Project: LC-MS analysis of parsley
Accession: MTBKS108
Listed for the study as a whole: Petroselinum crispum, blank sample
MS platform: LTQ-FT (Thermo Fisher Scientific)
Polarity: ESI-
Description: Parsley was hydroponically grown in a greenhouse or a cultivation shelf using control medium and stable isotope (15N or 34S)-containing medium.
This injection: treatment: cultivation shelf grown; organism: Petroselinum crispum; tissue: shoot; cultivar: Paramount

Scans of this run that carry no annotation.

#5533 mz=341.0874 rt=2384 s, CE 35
| m/z | rel. int. |
|---|---|
| 178.9166 | 4 |
| 136.9596 | 100 |

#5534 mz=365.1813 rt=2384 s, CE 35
| m/z | rel. int. |
|---|---|
| 347.3052 | 100 |
| 319.2227 | 8 |
| 301.2889 | 3 |
| 257.0753 | 2 |
| 245.2849 | 4 |
| 203.1091 | 73 |
| 185.0878 | 3 |
| 157.1871 | 8 |
| 113.0627 | 2 |

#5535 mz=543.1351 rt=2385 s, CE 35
| m/z | rel. int. |
|---|---|
| 525.2965 | 22 |
| 499.4178 | 100 |
| 483.5049 | 13 |
| 481.3906 | 10 |
| 456.9126 | 8 |
| 436.4077 | 10 |
| 427.3320 | 5 |
| 405.2335 | 12 |
| 399.1390 | 5 |
| 384.2055 | 6 |
| 372.2888 | 6 |
| 305.0205 | 6 |
| 291.0413 | 8 |
| 201.1935 | 5 |

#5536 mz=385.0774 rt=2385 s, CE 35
| m/z | rel. int. |
|---|---|
| 343.4054 | 4 |
| 341.0872 | 31 |
| 339.2109 | 100 |
| 325.3618 | 14 |
| 324.7496 | 8 |
| 295.1052 | 75 |
| 265.0438 | 47 |
| 252.2009 | 6 |
| 251.2074 | 6 |
| 250.1172 | 7 |
| 222.9908 | 18 |
| 181.0613 | 42 |
| 163.1525 | 10 |
| 136.9884 | 11 |

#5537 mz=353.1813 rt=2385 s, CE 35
| m/z | rel. int. |
|---|---|
| 335.1263 | 12 |
| 325.1042 | 6 |
| 312.0855 | 8 |
| 309.2788 | 24 |
| 307.1466 | 35 |
| 305.0367 | 5 |
| 291.1089 | 6 |
| 251.0849 | 8 |
| 235.2121 | 5 |
| 221.1489 | 100 |
| 193.2294 | 9 |
| 191.0518 | 19 |
| 187.0042 | 6 |
| 161.0224 | 16 |

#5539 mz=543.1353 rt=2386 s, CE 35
| m/z | rel. int. |
|---|---|
| 525.1331 | 21 |
| 513.5592 | 8 |
| 499.2847 | 100 |
| 498.6624 | 7 |
| 457.2327 | 9 |
| 445.1722 | 7 |
| 439.2969 | 6 |
| 421.4410 | 7 |
| 399.2289 | 4 |
| 397.2006 | 6 |
| 372.0609 | 7 |
| 357.2200 | 5 |
| 321.3624 | 11 |
| 176.9377 | 6 |

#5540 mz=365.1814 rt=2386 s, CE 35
| m/z | rel. int. |
|---|---|
| 348.2679 | 2 |
| 347.2821 | 100 |
| 319.2538 | 5 |
| 301.2415 | 5 |
| 245.2141 | 3 |
| 203.0880 | 75 |
| 157.1229 | 6 |
| 112.9409 | 2 |

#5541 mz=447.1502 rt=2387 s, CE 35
| m/z | rel. int. |
|---|---|
| 429.3569 | 100 |
| 428.2675 | 21 |
| 403.2523 | 62 |
| 359.3372 | 43 |
| 357.4101 | 11 |
| 327.3598 | 19 |
| 300.1780 | 19 |
| 285.1964 | 49 |
| 283.8489 | 27 |
| 283.2277 | 16 |
| 271.1464 | 17 |
| 227.0672 | 11 |
| 217.1843 | 11 |
| 171.1260 | 14 |

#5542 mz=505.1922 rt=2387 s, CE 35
| m/z | rel. int. |
|---|---|
| 487.3160 | 87 |
| 486.1592 | 100 |
| 474.2714 | 7 |
| 469.3941 | 6 |
| 459.2783 | 33 |
| 445.1581 | 13 |
| 425.3037 | 9 |
| 418.4311 | 8 |
| 401.2188 | 16 |
| 400.1649 | 25 |
| 399.2545 | 13 |
| 337.1100 | 9 |
| 329.0796 | 5 |
| 175.0309 | 10 |

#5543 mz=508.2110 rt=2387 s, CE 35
| m/z | rel. int. |
|---|---|
| 490.3651 | 44 |
| 489.2708 | 35 |
| 471.4286 | 11 |
| 463.3308 | 5 |
| 462.3620 | 100 |
| 461.2679 | 37 |
| 448.4053 | 12 |
| 447.2452 | 31 |
| 427.2806 | 7 |
| 375.3193 | 5 |
| 345.2517 | 17 |
| 333.2426 | 7 |
| 331.2257 | 17 |
| 174.9728 | 14 |

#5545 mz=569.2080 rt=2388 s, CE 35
| m/z | rel. int. |
|---|---|
| 551.3920 | 11 |
| 525.2870 | 100 |
| 393.3729 | 7 |
| 375.4080 | 3 |

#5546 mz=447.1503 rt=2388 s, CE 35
| m/z | rel. int. |
|---|---|
| 430.3724 | 22 |
| 429.2010 | 97 |
| 417.6779 | 21 |
| 401.3894 | 17 |
| 386.9852 | 15 |
| 386.3695 | 25 |
| 359.2600 | 46 |
| 327.3329 | 23 |
| 285.1870 | 100 |
| 259.1364 | 17 |
| 254.9945 | 26 |
| 254.1885 | 8 |
| 153.0565 | 9 |
| 136.9593 | 16 |

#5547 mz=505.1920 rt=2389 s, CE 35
| m/z | rel. int. |
|---|---|
| 487.3089 | 100 |
| 486.2514 | 91 |
| 485.1574 | 9 |
| 475.3045 | 8 |
| 474.3387 | 15 |
| 469.3494 | 13 |
| 461.1660 | 8 |
| 459.1459 | 39 |
| 445.1135 | 22 |
| 401.2090 | 25 |
| 400.1651 | 25 |
| 399.1896 | 14 |
| 337.1799 | 13 |
| 175.0625 | 12 |

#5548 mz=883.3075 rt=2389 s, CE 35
| m/z | rel. int. |
|---|---|
| 866.3188 | 8 |
| 865.4288 | 10 |
| 864.4216 | 7 |
| 839.2584 | 11 |
| 838.4171 | 7 |
| 821.0262 | 5 |
| 796.3108 | 7 |
| 775.3849 | 5 |
| 751.4438 | 35 |
| 673.3416 | 100 |
| 541.3991 | 19 |
| 497.3506 | 44 |
| 469.9022 | 6 |
| 341.0807 | 4 |

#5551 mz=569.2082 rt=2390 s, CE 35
| m/z | rel. int. |
|---|---|
| 551.4334 | 25 |
| 525.3904 | 100 |
| 523.3327 | 4 |
| 509.2655 | 3 |
| 507.5178 | 3 |
| 437.4442 | 2 |
| 407.2528 | 11 |
| 393.3696 | 31 |
| 375.3206 | 5 |

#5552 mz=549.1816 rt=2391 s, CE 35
| m/z | rel. int. |
|---|---|
| 534.2374 | 13 |
| 531.2404 | 40 |
| 507.0582 | 14 |
| 505.1689 | 25 |
| 503.2806 | 13 |
| 489.3685 | 29 |
| 487.4180 | 14 |
| 461.3544 | 14 |
| 431.1420 | 22 |
| 387.1555 | 49 |
| 375.1364 | 14 |
| 373.1226 | 20 |
| 369.2428 | 16 |
| 196.9254 | 100 |

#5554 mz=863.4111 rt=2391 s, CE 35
| m/z | rel. int. |
|---|---|
| 845.5851 | 68 |
| 844.7774 | 100 |
| 819.0797 | 89 |
| 804.3774 | 48 |
| 777.0073 | 27 |
| 772.6430 | 54 |
| 715.7952 | 31 |
| 700.4581 | 25 |
| 687.3121 | 26 |
| 633.0756 | 43 |
| 497.3522 | 87 |
| 449.3206 | 51 |
| 427.3143 | 41 |
| 389.2258 | 37 |

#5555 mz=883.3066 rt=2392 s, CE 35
| m/z | rel. int. |
|---|---|
| 865.4737 | 14 |
| 864.1508 | 4 |
| 851.6129 | 6 |
| 839.3894 | 16 |
| 838.4952 | 13 |
| 793.2244 | 3 |
| 751.3952 | 56 |
| 718.4715 | 3 |
| 673.4732 | 100 |
| 619.3287 | 6 |
| 550.3296 | 7 |
| 541.2411 | 18 |
| 498.2125 | 5 |
| 497.3160 | 26 |

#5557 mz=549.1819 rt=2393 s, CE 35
| m/z | rel. int. |
|---|---|
| 531.3654 | 24 |
| 519.3310 | 9 |
| 506.8338 | 7 |
| 503.3404 | 9 |
| 489.5097 | 7 |
| 435.2121 | 11 |
| 430.2404 | 9 |
| 387.1386 | 100 |
| 384.2734 | 8 |
| 373.2452 | 16 |
| 355.1519 | 9 |
| 341.2907 | 6 |
| 197.0764 | 84 |
| 173.0863 | 7 |

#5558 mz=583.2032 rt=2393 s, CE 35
| m/z | rel. int. |
|---|---|
| 565.2762 | 10 |
| 541.2862 | 10 |
| 539.5142 | 8 |
| 537.2086 | 16 |
| 523.2087 | 15 |
| 521.2279 | 6 |
| 487.3895 | 15 |
| 457.2479 | 24 |
| 431.1498 | 9 |
| 421.2741 | 8 |
| 419.3436 | 12 |
| 417.3122 | 6 |
| 413.2498 | 19 |
| 407.3046 | 100 |

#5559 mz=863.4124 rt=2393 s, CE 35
| m/z | rel. int. |
|---|---|
| 847.7774 | 42 |
| 846.6514 | 54 |
| 845.5460 | 47 |
| 843.5983 | 40 |
| 819.3107 | 100 |
| 785.5222 | 32 |
| 771.1514 | 55 |
| 770.4748 | 36 |
| 731.7674 | 42 |
| 691.0829 | 65 |
| 606.5165 | 28 |
| 570.9022 | 30 |
| 389.2832 | 47 |
| 365.1971 | 28 |

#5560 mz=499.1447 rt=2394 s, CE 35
| m/z | rel. int. |
|---|---|
| 480.3744 | 17 |
| 457.1999 | 100 |
| 453.3995 | 48 |
| 439.3502 | 11 |
| 438.3650 | 12 |
| 413.2375 | 8 |
| 367.2377 | 10 |
| 322.2758 | 15 |
| 321.2561 | 6 |
| 307.2116 | 7 |
| 306.1951 | 46 |
| 205.0284 | 7 |
| 163.0503 | 41 |
| 161.1535 | 6 |

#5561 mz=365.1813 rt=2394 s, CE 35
| m/z | rel. int. |
|---|---|
| 348.2704 | 93 |
| 347.2537 | 100 |
| 320.3565 | 4 |
| 319.2174 | 5 |
| 302.2882 | 4 |
| 301.2808 | 4 |
| 246.2021 | 2 |
| 245.1414 | 4 |
| 204.2130 | 31 |
| 203.1088 | 84 |
| 160.9217 | 5 |
| 158.9813 | 2 |
| 157.0429 | 10 |
| 113.0043 | 3 |

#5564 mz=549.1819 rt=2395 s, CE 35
| m/z | rel. int. |
|---|---|
| 506.0602 | 100 |
| 472.3741 | 14 |
| 446.1531 | 14 |
| 434.3262 | 36 |
| 432.6724 | 14 |
| 427.2208 | 23 |
| 418.4373 | 51 |
| 417.2585 | 17 |
| 405.3826 | 26 |
| 394.2380 | 27 |
| 388.2021 | 66 |
| 285.1608 | 13 |
| 197.9766 | 13 |
| 193.1201 | 16 |

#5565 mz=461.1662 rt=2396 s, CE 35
| m/z | rel. int. |
|---|---|
| 415.2192 | 100 |
| 367.1418 | 6 |
| 341.2272 | 3 |
| 329.1957 | 6 |
| 299.0415 | 3 |
| 293.1847 | 8 |
| 235.0387 | 3 |
| 233.1838 | 2 |
| 191.0184 | 3 |
| 160.9845 | 3 |
| 148.9612 | 3 |

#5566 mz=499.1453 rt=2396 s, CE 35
| m/z | rel. int. |
|---|---|
| 481.3569 | 6 |
| 480.3695 | 22 |
| 463.4085 | 8 |
| 457.3156 | 100 |
| 453.3505 | 70 |
| 439.3053 | 12 |
| 438.3220 | 10 |
| 413.2774 | 9 |
| 367.3072 | 8 |
| 336.3086 | 5 |
| 322.4014 | 8 |
| 306.1561 | 17 |
| 205.0290 | 7 |
| 163.0490 | 44 |

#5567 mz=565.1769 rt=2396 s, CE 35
| m/z | rel. int. |
|---|---|
| 547.5148 | 27 |
| 546.5083 | 10 |
| 529.4712 | 4 |
| 521.2791 | 12 |
| 519.4352 | 21 |
| 505.3459 | 4 |
| 503.1417 | 14 |
| 479.3479 | 4 |
| 463.4092 | 5 |
| 433.2513 | 9 |
| 313.2090 | 4 |
| 270.9717 | 5 |
| 269.1251 | 6 |
| 227.1073 | 100 |

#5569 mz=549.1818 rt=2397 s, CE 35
| m/z | rel. int. |
|---|---|
| 531.9730 | 41 |
| 513.9636 | 19 |
| 506.1866 | 56 |
| 490.2872 | 11 |
| 489.5813 | 51 |
| 482.0153 | 10 |
| 476.4085 | 22 |
| 462.0287 | 17 |
| 417.4381 | 15 |
| 404.1562 | 13 |
| 388.2232 | 100 |
| 373.2179 | 20 |
| 196.9871 | 23 |
| 175.0605 | 16 |

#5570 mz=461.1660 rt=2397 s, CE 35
| m/z | rel. int. |
|---|---|
| 415.2177 | 100 |
| 367.2247 | 4 |
| 341.0983 | 6 |
| 329.1737 | 5 |
| 299.2560 | 3 |
| 293.1837 | 3 |
| 191.0381 | 3 |
| 167.0143 | 2 |
| 149.0788 | 2 |

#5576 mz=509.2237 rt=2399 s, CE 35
| m/z | rel. int. |
|---|---|
| 492.4210 | 8 |
| 491.3177 | 22 |
| 466.2176 | 2 |
| 464.2769 | 100 |
| 463.3755 | 50 |
| 450.4437 | 3 |
| 449.4281 | 7 |
| 391.1619 | 3 |
| 335.2614 | 3 |
| 334.4009 | 5 |
| 333.3001 | 10 |
| 175.0102 | 8 |
| 161.1156 | 2 |
| 156.8525 | 2 |
